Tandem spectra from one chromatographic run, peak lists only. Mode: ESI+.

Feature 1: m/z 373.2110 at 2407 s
(133.1013,6) (141.1075,8) (193.1277,7) (304.2627,7) (310.2262,9) (327.9668,7) (331.2555,6) (336.2942,6) (370.7243,6) (373.2123,100)

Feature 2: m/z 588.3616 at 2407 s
(49.9158,100) (149.0706,83) (220.9272,86) (235.1295,86) (358.1449,74) (361.2599,67) (383.3339,67) (430.8311,73) (529.2898,70) (584.8589,65)

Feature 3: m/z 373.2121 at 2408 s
(128.8797,7) (141.0884,5) (188.1637,5) (282.2619,5) (313.0375,7) (331.2660,8) (332.2838,5) (341.0215,8) (371.2141,5) (373.2125,100)

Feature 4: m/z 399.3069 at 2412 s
(109.0996,32) (146.0992,29) (245.8146,40) (282.9505,29) (295.2052,32) (337.1987,32) (339.2145,33) (379.3224,35) (397.3136,33) (399.3074,100)

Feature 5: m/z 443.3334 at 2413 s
(188.1227,21) (311.2983,25) (325.2173,24) (354.2302,28) (365.2045,25) (373.2080,70) (375.2299,23) (384.2098,23) (440.2879,23) (443.3334,100)

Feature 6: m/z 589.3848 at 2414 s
(146.9860,28) (311.3053,29) (347.2145,26) (457.1822,26) (587.3920,34) (587.4071,31) (587.4464,57) (587.4632,54) (587.5351,33) (589.3817,100)

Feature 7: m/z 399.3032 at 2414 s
(129.9020,37) (157.0575,38) (184.0669,36) (358.2534,38) (380.3143,38) (397.1557,45) (397.2415,38) (397.2751,49) (397.3182,36) (399.3038,100)

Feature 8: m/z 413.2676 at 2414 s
(199.1451,34) (202.1730,31) (235.0972,37) (264.2580,31) (301.1486,33) (315.1836,33) (331.1681,33) (369.1174,39) (369.3390,31) (413.2670,100)

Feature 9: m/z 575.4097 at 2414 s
(119.0886,17) (163.0216,15) (331.2115,18) (351.2500,18) (373.2030,33) (410.7674,16) (414.2851,16) (509.1992,20) (573.4256,18) (575.4068,100)

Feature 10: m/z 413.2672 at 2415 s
(113.9398,50) (192.1808,57) (292.2914,43) (347.2258,42) (367.2222,44) (369.3545,44) (374.2584,47) (380.2020,45) (395.3193,47) (413.2634,100)

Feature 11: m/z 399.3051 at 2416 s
(132.0160,40) (136.1744,47) (184.0756,52) (201.0156,40) (283.2602,39) (309.8897,38) (321.3170,44) (339.2253,39) (396.3519,53) (397.2602,100)

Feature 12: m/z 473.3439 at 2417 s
(141.1005,12) (171.0081,13) (263.1672,15) (267.0880,12) (355.1260,14) (423.9950,17) (470.3181,11) (471.3234,19) (471.3616,13) (473.3395,100)

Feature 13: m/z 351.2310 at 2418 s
(135.1210,23) (167.0710,24) (185.0513,27) (249.0589,25) (256.1282,24) (312.0612,23) (317.2886,26) (331.2971,29) (349.1850,45) (351.2270,100)

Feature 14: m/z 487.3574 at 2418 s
(146.1237,26) (193.1308,19) (322.2382,19) (330.9775,19) (341.2398,26) (443.3531,23) (456.1470,20) (485.3232,34) (485.3353,23) (487.3564,100)

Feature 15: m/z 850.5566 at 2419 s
(99.0792,53) (146.9823,54) (184.0713,100) (577.5569,58) (600.5164,55) (723.4908,69) (782.5768,87) (790.5727,57) (848.5599,69) (850.5653,92)

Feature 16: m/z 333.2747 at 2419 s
(92.0591,28) (119.0845,37) (159.0202,35) (189.8699,45) (204.9994,24) (240.2741,34) (329.7990,23) (331.2186,64) (331.2740,37) (333.2764,100)

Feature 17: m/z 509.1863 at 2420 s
(167.9897,45) (216.9690,42) (333.1913,36) (373.2094,100) (374.8749,32) (375.2287,32) (445.7970,34) (461.2101,37) (490.3136,36) (507.3199,62)

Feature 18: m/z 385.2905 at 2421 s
(146.1185,20) (184.0831,31) (212.0278,20) (254.1584,25) (343.2065,27) (356.1456,28) (382.7267,28) (383.2811,29) (383.3344,22) (385.2911,100)

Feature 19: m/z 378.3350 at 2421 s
(148.9443,25) (158.0361,17) (177.0489,22) (265.1447,17) (271.0966,21) (277.1839,17) (309.2007,17) (323.2269,26) (376.2000,21) (378.3312,100)

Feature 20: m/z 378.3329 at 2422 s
(135.0007,67) (147.1154,51) (203.1897,93) (227.1116,66) (295.1955,51) (303.0570,75) (311.2463,93) (365.3800,54) (375.3022,100) (376.2234,54)

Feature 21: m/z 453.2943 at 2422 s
(301.2700,24) (311.1516,25) (311.2568,19) (327.1823,35) (413.1696,19) (413.2686,27) (414.2819,26) (436.4045,26) (451.3209,23) (453.2918,100)

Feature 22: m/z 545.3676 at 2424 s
(110.0200,18) (202.9829,18) (206.1368,24) (271.2310,22) (467.7752,20) (481.2439,24) (501.3915,19) (543.3945,24) (543.4056,50) (545.3616,100)

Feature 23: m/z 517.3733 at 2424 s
(130.0337,49) (237.2122,51) (242.9242,60) (254.2347,40) (262.1166,48) (313.2491,48) (372.2306,51) (514.3328,47) (514.8244,42) (515.3716,100)

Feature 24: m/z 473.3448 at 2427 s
(135.0006,23) (157.0253,24) (217.0167,26) (316.1519,23) (389.1487,38) (394.3239,23) (404.2971,26) (405.3133,23) (438.2546,29) (473.3449,100)

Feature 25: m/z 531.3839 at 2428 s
(227.0428,31) (289.0848,23) (366.1255,27) (414.3710,25) (488.3385,26) (523.1232,27) (529.3251,30) (529.4011,44) (531.3825,97) (531.3878,100)

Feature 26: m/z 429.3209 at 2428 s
(87.0948,31) (137.0811,28) (203.2125,40) (226.9493,56) (233.2265,33) (270.2365,28) (312.2857,38) (427.2276,32) (427.2991,49) (429.3169,100)

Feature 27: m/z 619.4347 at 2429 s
(205.1588,28) (238.1596,34) (270.8775,31) (408.7679,29) (446.2630,33) (524.0013,35) (529.3130,31) (582.3470,33) (617.4642,92) (619.4415,100)

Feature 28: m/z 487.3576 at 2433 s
(126.0667,27) (176.9905,21) (328.1968,21) (346.9442,24) (405.1688,21) (484.3786,25) (485.2858,36) (485.3371,36) (485.3700,34) (487.3577,100)

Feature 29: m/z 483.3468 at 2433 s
(101.0582,39) (193.1210,81) (241.0091,39) (342.3005,55) (365.2843,95) (393.7157,45) (413.2740,40) (466.3283,55) (481.2888,100) (481.3606,68)

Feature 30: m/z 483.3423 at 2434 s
(193.1223,54) (225.9323,23) (365.2580,25) (422.2807,24) (465.3866,28) (466.3389,45) (467.3705,23) (481.2794,35) (481.3212,25) (483.3474,100)

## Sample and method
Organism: Mus musculus
Instrument: maXis
Study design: Mass spectrometry of mouse samples from a maternal immune stimulation model of autism. Samples cover feces, intestine, cecum, brain and serum, plus plant feed and control runs.
Material: brain
Data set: Autism MIA mouse model 20140808
